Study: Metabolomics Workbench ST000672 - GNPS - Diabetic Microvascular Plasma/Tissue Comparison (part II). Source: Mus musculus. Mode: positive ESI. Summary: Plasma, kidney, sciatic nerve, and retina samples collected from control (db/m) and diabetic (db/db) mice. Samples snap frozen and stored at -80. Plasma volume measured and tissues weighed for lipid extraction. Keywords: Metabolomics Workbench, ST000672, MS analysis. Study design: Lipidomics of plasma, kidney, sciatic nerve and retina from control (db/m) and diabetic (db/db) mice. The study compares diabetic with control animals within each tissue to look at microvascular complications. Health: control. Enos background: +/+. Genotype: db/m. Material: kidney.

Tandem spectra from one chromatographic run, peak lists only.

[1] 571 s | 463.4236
mz;Height
95.085;5
102.127;1
135.126;4
147.122;1
149.136;6
163.156;3
168.152;1
177.167;10
181.017;1
203.185;10
324.986;2
342.021;25
446.100;11
463.429;100

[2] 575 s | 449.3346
mz;Height
58.887;4
59.063;72
449.338;100

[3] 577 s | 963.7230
mz;Height
291.229;11
329.244;1
347.253;2
347.276;1
601.520;1
655.490;15
780.704;3
903.626;1
945.757;1
955.117;1
960.612;1
963.721;100

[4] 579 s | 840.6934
mz;Height
184.073;3
293.226;1
311.235;1
313.272;1
493.420;1
495.437;20
519.439;1
521.453;3
543.437;1
567.437;5
573.483;1
575.499;6
595.467;3
599.499;1
601.516;1
623.496;4
625.513;2
655.559;2
763.496;2
775.535;1
781.613;1
782.564;5
793.547;1
822.550;1
823.673;5
838.007;1
840.697;100

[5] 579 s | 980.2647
mz;Height
207.031;1
221.083;3
267.000;1
281.049;7
291.233;2
295.100;1
341.016;3
355.068;7
369.123;1
415.034;2
429.085;11
503.104;8
627.527;1
655.484;3
963.244;2
963.720;26
977.145;1
980.268;100

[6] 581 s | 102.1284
mz;Height
57.072;2
58.068;10
60.048;43
60.085;42
72.083;1
74.099;6
102.130;100

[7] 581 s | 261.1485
mz;Height
54.992;6
98.974;100
99.972;23
99.982;33
140.005;18
141.007;32
141.038;56
158.993;12
159.004;14
159.034;56
159.986;5
159.998;14
160.027;14
160.037;10
198.109;21
201.021;16
201.047;16
201.097;32
226.184;6
242.975;36
261.149;9

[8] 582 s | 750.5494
mz;Height
88.114;6
337.272;29
365.302;5
387.279;4
425.392;7
453.429;45
609.525;5
715.652;98
733.670;4
750.542;100

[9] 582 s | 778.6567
mz;Height
184.072;14
221.047;21
237.041;4
386.274;5
387.281;4
461.287;8
473.328;32
479.404;9
481.421;18
491.342;5
493.431;4
505.421;21
507.439;27
519.442;14
521.447;12
522.517;9
523.468;26
533.453;17
535.470;16
537.487;6
540.528;4
547.469;9
549.485;4
561.484;10
575.503;8
577.514;5
589.515;5
603.529;7
637.521;7
713.566;3
720.574;9
725.609;8
731.582;4
743.614;100
760.660;5
761.607;8

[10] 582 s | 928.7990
mz;Height
184.070;1
197.073;1
262.250;4
280.263;1
293.221;2
311.236;1
313.269;1
583.474;3
593.261;1
609.450;1
609.474;4
611.502;1
623.496;3
627.525;1
629.518;1
651.523;2
651.548;1
655.487;1
669.494;5
763.522;1
817.480;1
817.509;2
831.517;2
831.537;1
833.531;1
846.641;1
863.588;3
868.657;2
870.685;5
893.663;2
893.743;7
910.787;9
911.711;2
911.755;3
920.115;4
928.785;100

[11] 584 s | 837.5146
mz;Height
184.073;3
445.476;2
463.480;4
577.516;2
578.514;1
652.542;5
653.596;1
654.609;20
736.569;2
778.605;39
837.517;100

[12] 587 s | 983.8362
mz;Height
59.064;1
184.072;11
685.557;2
699.567;1
699.592;1
898.701;2
901.664;1
923.617;1
925.738;1
948.786;4
948.837;1
966.709;2
966.795;1
983.837;100

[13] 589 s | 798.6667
mz;Height
149.023;1
163.150;1
166.062;4
167.033;1
181.085;5
184.073;1
221.115;3
235.128;1
249.149;1
261.147;1
275.165;1
279.159;1
289.177;1
317.206;1
391.280;5
453.425;3
495.392;1
495.438;1
563.435;1
629.524;1
657.524;1
739.467;1
755.497;2
780.547;1
781.642;11
798.661;100

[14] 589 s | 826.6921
mz;Height
88.110;3
184.074;25
185.074;6
198.090;5
339.280;4
391.281;8
429.128;5
552.493;4
553.490;6
575.497;6
599.506;12
625.504;7
627.515;4
627.537;21
627.564;4
628.549;13
641.538;4
641.560;8
651.521;9
739.501;6
767.449;3
767.567;9
767.613;6
768.545;22
768.575;7
768.610;3
781.637;3
808.560;4
808.594;4
809.513;11
809.572;4
809.692;8
815.709;6
818.033;9
823.914;3
826.697;100

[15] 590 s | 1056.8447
mz;Height
184.074;5
207.027;1
221.085;2
222.083;1
281.049;2
282.053;2
283.052;1
342.019;1
343.015;1
355.068;4
356.070;3
357.070;3
358.068;1
429.085;2
430.085;2
430.107;1
431.089;2
432.083;1
503.113;2
504.113;1
505.105;2
637.539;1
969.805;2
974.733;1
985.729;1
1021.809;1
1040.245;1
1040.274;2
1056.847;100

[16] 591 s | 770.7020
mz;Height
88.113;6
184.072;7
341.304;5
342.307;4
497.444;6
580.633;7
627.538;9
628.535;7
629.538;100
770.694;26

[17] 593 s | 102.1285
mz;Height
58.069;9
60.048;41
60.085;43
72.083;2
74.099;6
102.130;100

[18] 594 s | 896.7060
mz;Height
548.473;3
549.473;6
550.490;7
551.495;8
574.489;4
575.497;7
576.504;4
597.484;11
598.501;5
599.497;100
601.522;9
651.522;4
711.630;4
713.637;4
809.581;4
837.627;11
879.733;46

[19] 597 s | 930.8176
mz;Height
184.071;6
262.251;21
264.273;5
280.255;3
572.576;5
584.564;12
585.484;8
585.501;3
602.582;100
613.496;9
623.488;3
646.595;3
815.696;9
872.684;9
912.802;20
913.706;18
930.829;89

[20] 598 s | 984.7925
mz;Height
88.113;5
135.120;1
149.128;1
159.115;1
161.126;1
177.160;1
184.071;5
245.231;1
293.229;1
339.289;1
564.563;1
565.533;3
613.566;1
623.500;4
638.525;1
638.559;1
639.524;2
639.563;1
651.527;2
724.541;2
851.687;2
879.644;7
886.642;2
899.674;3
902.633;8
902.674;3
924.583;3
924.611;3
949.763;2
949.811;21
950.792;1
962.638;1
967.761;4
967.828;5
984.794;100

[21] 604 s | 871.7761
mz;Height
184.072;4
261.221;4
313.268;12
314.272;6
523.468;27
524.473;36
549.484;20
550.488;33
551.498;12
552.502;22
570.460;3
571.468;8
572.470;16
573.483;21
574.487;44
575.499;32
576.502;64
577.515;11
578.517;21
597.482;45
598.487;99
599.499;6
600.502;14
602.521;5
604.536;5
625.513;12
626.517;36
784.580;4
836.711;9
854.724;100
868.969;5

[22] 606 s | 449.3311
mz;Height
59.064;40
102.125;4
103.130;3
362.200;3
449.337;100

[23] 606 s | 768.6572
mz;Height
121.064;2
149.132;3
151.075;28
184.074;2
191.106;3
205.119;3
341.303;8
495.438;4
627.529;71
751.629;13
768.655;100

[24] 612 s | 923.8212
mz;Height
293.224;3
311.236;7
312.238;3
313.269;6
314.273;3
339.285;5
575.494;14
576.499;19
577.513;68
578.516;100
600.500;4
601.512;15
602.514;32
603.528;9
604.532;19
622.487;4
623.498;16
624.500;34
625.514;7
626.515;16
649.511;18
650.514;44
888.742;4
906.753;51

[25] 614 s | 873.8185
mz;Height
313.272;3
551.499;7
552.501;11
573.482;14
574.487;26
575.498;57
576.501;100
577.512;14
578.517;27
599.497;42
600.501;91
601.512;5
602.515;11
838.724;8
856.737;63
870.972;3

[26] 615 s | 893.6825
mz;Height
88.113;7
184.072;4
324.095;2
576.375;2
613.608;2
792.545;2
792.575;9
806.559;51
828.660;4
835.589;3
858.703;2
858.736;2
893.692;100

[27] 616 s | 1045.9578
mz;Height
88.113;7
184.070;1
612.611;2
616.598;1
627.508;2
630.615;17
651.540;2
730.535;2
862.772;3
862.797;6
958.858;6
985.699;2
986.770;1
1045.949;100

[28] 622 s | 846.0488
mz;Height
184.073;100
266.279;11
603.533;23
608.690;13
628.518;33
661.623;13
662.618;13
744.582;9
758.542;55
758.555;14
758.572;24
758.608;24
759.533;24
759.564;19
788.597;15

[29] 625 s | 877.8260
mz;Height
552.501;3
553.505;3
575.493;11
576.501;35
577.509;79
578.515;100
579.520;52
580.523;39
601.514;5
602.515;30
603.522;69
604.528;80
605.538;4
606.542;5
842.758;3
860.760;23

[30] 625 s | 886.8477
mz;Height
262.252;18
264.266;11
287.235;4
520.509;4
551.491;4
565.515;43
585.477;3
589.516;5
599.500;9
601.512;4
602.580;5
604.600;7
612.602;22
613.516;12
630.612;59
868.839;100
869.750;9
879.733;5

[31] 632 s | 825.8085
mz;Height
523.468;5
524.471;9
551.499;61
552.502;100
580.534;8

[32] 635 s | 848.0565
mz;Height
184.074;31
549.531;21
550.533;5
551.479;3
551.504;15
552.510;7
562.525;5
574.482;5
575.488;9
576.507;26
577.512;3
587.543;9
602.561;14
760.569;100
761.596;6
830.839;4

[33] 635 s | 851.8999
mz;Height
549.485;4
550.488;8
551.500;41
552.503;64
577.515;62
578.518;100
580.534;6
606.549;4
834.759;3

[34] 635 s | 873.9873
mz;Height
184.073;56
185.078;10
265.276;6
552.502;15
574.484;15
574.500;9
575.499;22
576.500;39
577.493;9
577.534;5
599.466;9
599.503;8
599.524;4
600.509;23
600.528;4
617.545;7
636.711;14
758.559;16
758.577;4
786.599;100
815.658;4
815.686;46
856.734;13
856.768;23
870.930;13
870.978;4

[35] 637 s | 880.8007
mz;Height
184.072;1
197.079;1
552.497;1
576.496;2
577.508;8
578.512;12
579.515;16
580.528;12
581.531;15
582.541;5
583.540;3
603.534;1
604.530;2
605.539;8
606.541;14
607.545;16
623.497;1
652.533;1
792.587;1
793.580;6
863.696;1
863.785;1
880.806;100

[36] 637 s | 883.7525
mz;Height
311.235;5
537.519;66
538.523;100
609.516;12
610.523;28
623.496;5
624.498;12
626.516;5
866.760;28

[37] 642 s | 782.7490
mz;Height
184.072;100
509.488;90
523.469;17
537.518;72
551.495;9
565.552;9
599.500;10
625.503;5
641.551;4
723.487;11
765.730;18
782.753;26

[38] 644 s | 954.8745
mz;Height
311.236;4
313.257;5
315.267;8
341.301;6
551.502;4
577.511;5
579.527;23
599.497;4
603.533;6
605.545;51
607.561;30
608.565;52
609.568;52
624.502;6
625.513;21
627.529;12
629.544;9
631.560;21
633.575;10
652.531;12
653.542;83
655.559;45
657.575;21
659.596;5
680.563;5
681.573;40
919.801;9
937.811;100

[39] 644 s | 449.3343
mz;Height
59.063;63
88.114;9
102.129;3
103.134;4
167.109;4
306.163;7
449.332;100

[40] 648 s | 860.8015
mz;Height
184.072;3
537.517;36
561.519;10
563.532;21
565.549;15
573.489;8
575.497;9
587.534;96
589.553;3
601.511;15
603.525;12
615.564;6
825.767;4
843.771;19
860.795;100
